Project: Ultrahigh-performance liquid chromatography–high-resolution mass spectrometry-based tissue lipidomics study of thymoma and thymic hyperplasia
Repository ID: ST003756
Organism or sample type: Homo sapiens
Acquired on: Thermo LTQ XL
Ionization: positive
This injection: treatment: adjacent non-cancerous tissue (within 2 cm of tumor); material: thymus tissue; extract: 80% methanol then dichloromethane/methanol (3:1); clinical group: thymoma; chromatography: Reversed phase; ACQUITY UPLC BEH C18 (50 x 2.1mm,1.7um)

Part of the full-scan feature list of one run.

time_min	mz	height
16.46	244.190	3.4e3
16.46	167.154	3.0e3
16.47	754.690	5.7e4
16.47	952.829	8.1e3
16.47	824.768	4.0e3
16.47	359.010	3.9e3
16.47	111.055	3.1e3
16.47	750.693	3.0e3
16.47	700.624	3.0e3
16.49	872.788	7.8e3
16.49	487.038	3.7e3
16.49	778.760	3.5e3
16.51	827.648	3.3e3
16.51	813.682	3.3e3
16.52	785.660	8.3e3
16.52	804.778	7.5e3
16.52	738.694	4.5e3
16.52	304.299	4.4e3
16.52	852.798	3.4e3
16.52	117.102	3.1e3
16.54	912.799	6.3e4
16.54	863.706	6.4e3
16.54	837.691	5.2e3
16.54	250.971	4.4e3
16.54	228.989	4.2e3
16.54	879.680	4.0e3
16.54	950.871	3.2e3
16.56	976.829	1.1e4
16.56	811.676	9.2e3
16.56	889.723	4.3e3
16.56	943.711	3.2e3
16.56	772.272	3.0e3
16.57	948.798	2.7e4
16.57	1140.933	1.0e4
16.57	1166.948	9.9e3
16.57	1194.982	6.7e3
16.59	102.533	1.2e4
16.59	927.737	4.8e3
16.59	752.748	4.3e3
16.63	1142.363	1.9e4
16.63	1171.397	4.9e3
16.63	815.652	3.6e3
16.63	172.096	3.4e3
16.64	799.676	1.3e4
16.64	841.666	7.3e3
16.64	924.775	6.8e3
16.64	241.501	3.1e3
16.66	851.707	3.7e4
16.66	825.692	2.2e4
16.66	867.681	1.2e4
16.66	846.808	9.2e3
16.66	821.714	9.1e3
16.66	797.724	6.3e3
16.67	211.691	7.4e3
16.67	205.187	4.4e3
16.67	211.942	4.0e3
16.69	196.819	2.6e4
16.69	872.664	1.1e4
16.69	872.887	1.0e4
16.69	198.709	9.7e3
16.69	821.775	8.3e3
16.69	198.706	7.3e3
16.69	872.979	5.8e3
16.69	856.742	5.2e3
16.69	878.811	4.3e3
16.69	218.211	3.5e3
16.71	893.696	2.8e4
16.71	910.781	1.2e4
16.71	224.699	1.1e4
16.71	950.794	7.7e3
16.71	965.952	7.6e3
16.71	618.211	7.1e3
16.71	196.900	5.8e3
16.71	241.491	4.8e3
16.71	201.008	3.8e3
16.71	198.697	3.3e3
16.72	103.093	5.1e4
16.72	196.821	2.4e4
16.72	919.710	2.2e4
16.72	218.195	1.7e4
16.72	794.831	1.1e4
16.72	218.446	8.5e3
16.72	224.950	7.8e3
16.72	429.314	7.7e3
16.72	853.715	7.1e3
16.72	848.737	7.0e3
16.72	942.807	6.2e3
16.72	196.740	5.9e3
16.72	930.844	4.8e3
16.72	124.039	4.3e3
16.72	837.729	3.6e3
16.72	198.683	3.4e3
16.74	903.737	4.7e4
16.74	198.711	1.5e4
16.74	273.493	1.4e4
16.74	955.848	1.1e4
16.74	429.308	8.4e3
16.74	225.202	6.6e3
16.74	939.807	5.2e3
16.74	842.669	4.6e3
16.74	488.392	4.4e3
16.74	294.981	4.4e3
16.74	318.942	4.0e3
16.74	198.703	3.6e3
16.75	241.487	5.2e3
16.75	194.060	4.8e3
16.75	432.236	4.6e3
16.75	815.698	3.9e3
16.75	524.455	3.1e3
16.77	198.714	9.2e3
16.77	752.710	5.1e3
16.77	315.415	4.6e3
16.77	778.728	4.0e3
16.78	196.815	1.6e4
16.78	734.737	6.3e3
16.78	820.776	4.0e3
16.80	220.039	3.2e3
16.81	855.681	5.2e3
16.81	464.371	4.9e3
16.81	766.725	3.5e3
16.83	813.692	9.1e3
16.83	889.780	5.2e3
16.83	307.054	3.1e3
16.85	950.814	6.1e4
16.85	865.721	1.8e4
16.85	978.844	1.4e4
16.85	839.707	1.3e4
16.85	101.648	1.3e4
16.85	863.767	9.2e3
16.85	113.070	6.8e3
16.85	881.696	6.3e3
16.85	143.153	5.6e3
16.85	862.814	4.6e3
16.85	272.937	3.6e3
16.85	811.738	3.5e3
16.86	102.757	1.7e4
16.86	940.828	1.5e4
16.86	891.738	1.2e4
16.86	114.091	6.1e3
16.86	929.751	5.1e3
16.86	834.784	5.0e3
16.86	598.574	4.4e3
16.86	352.247	4.1e3
16.86	544.454	3.7e3
16.86	488.392	3.6e3
16.86	907.712	3.5e3
16.86	830.671	3.3e3
16.88	912.798	4.1e4
16.88	436.340	3.7e4
16.88	102.868	7.6e3
16.88	836.789	7.1e3
16.88	852.803	6.9e3
16.88	118.122	4.1e3
16.88	194.117	3.2e3
16.89	324.216	6.1e4
16.89	250.972	4.5e3
16.89	338.341	3.7e3
16.91	228.990	5.3e3
16.93	854.726	1.8e4
16.94	843.680	6.3e3
16.94	173.201	5.9e3
16.94	186.148	4.4e3
16.96	900.751	4.2e4
16.96	848.811	3.1e4
16.96	869.698	1.0e4
16.96	823.730	1.0e4
16.97	875.746	6.4e4
16.97	901.835	5.5e4
16.97	901.759	4.4e4
16.97	895.712	2.8e4
16.97	827.708	1.7e4
16.97	198.716	1.3e4
16.97	100.537	1.0e4
16.97	901.695	1.0e4
16.97	928.801	9.7e3
16.97	212.149	8.5e3
16.97	198.722	7.8e3
16.97	205.691	5.1e3
16.99	875.846	4.0e4
16.99	218.699	3.3e4
16.99	225.203	1.9e4
16.99	849.746	1.8e4
16.99	218.950	1.8e4
16.99	198.709	1.6e4
16.99	198.714	1.5e4
16.99	875.908	1.4e4
16.99	225.453	1.3e4
16.99	212.195	1.2e4
16.99	941.822	9.7e3
16.99	198.702	9.4e3
16.99	212.446	8.0e3
16.99	938.813	8.0e3
16.99	1111.617	7.5e3
16.99	575.469	6.7e3
16.99	839.740	6.7e3
17.00	196.819	4.2e4
17.00	283.741	3.6e4
17.00	198.711	2.5e4
17.00	956.859	2.3e4
17.00	429.295	1.8e4
